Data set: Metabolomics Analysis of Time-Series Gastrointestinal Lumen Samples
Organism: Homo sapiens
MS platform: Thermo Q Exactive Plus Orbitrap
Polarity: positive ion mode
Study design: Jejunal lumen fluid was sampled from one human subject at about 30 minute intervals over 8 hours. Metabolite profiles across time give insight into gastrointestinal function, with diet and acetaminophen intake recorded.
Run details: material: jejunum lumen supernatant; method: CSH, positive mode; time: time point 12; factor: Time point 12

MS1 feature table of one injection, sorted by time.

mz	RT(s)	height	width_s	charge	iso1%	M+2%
766.6423	173	4.5e5	3	1	61	10
700.4564	173	3.3e5	5	1	39	-
350.2554	173	2.5e5	37	1	16	29
779.6353	173	2.3e5	4	1	53	-
650.4417	173	1.7e5	2	-	-	-
515.2590	173	1.6e5	4	-	-	-
427.2622	173	1.5e5	4	-	-	-
294.2441	173	1.5e5	5	-	-	-
400.3242	173	1.3e5	2	-	-	-
297.2632	173	1.2e5	3	-	-	-
690.4736	173	8.8e5	3	1	46	-
348.2912	173	2.0e5	2	-	-	-
712.4557	173	2.0e5	3	-	-	-
375.2289	173	1.4e5	2	-	-	-
460.2713	174	1.5e5	8	-	-	-
523.1586	174	1.3e5	3	-	-	-
444.3814	175	5.4e5	2	1	31	-
244.1919	175	5.0e5	3	-	-	-
193.1596	175	2.9e5	3	-	-	-
173.1332	175	2.3e5	3	-	-	-
417.3702	175	2.1e5	3	1	20	-
163.1487	175	1.4e5	2	-	-	-
266.1738	175	1.4e5	2	-	-	-
270.2439	175	1.1e6	2	1	18	-
250.1789	175	9.2e5	3	1	13	-
459.4177	175	4.8e5	2	1	21	-
209.1548	175	4.7e5	2	-	-	-
424.2841	175	4.6e5	2	-	-	-
208.1706	175	3.6e5	2	-	-	-
131.1629	175	3.4e5	39	-	-	-
191.1437	175	2.7e5	2	-	-	-
220.9352	175	2.7e5	9	-	-	-
227.2125	175	2.3e5	2	-	-	-
211.1705	175	2.1e5	3	-	-	-
175.1490	175	1.6e5	3	-	-	-
214.1170	175	1.5e5	6	-	-	-
139.1235	176	5.7e5	99	-	-	-
554.1781	176	2.6e5	2	1	54	36
284.2960	177	3.1e5	3	-	-	-
214.0311	177	4.9e5	5	1	14	-
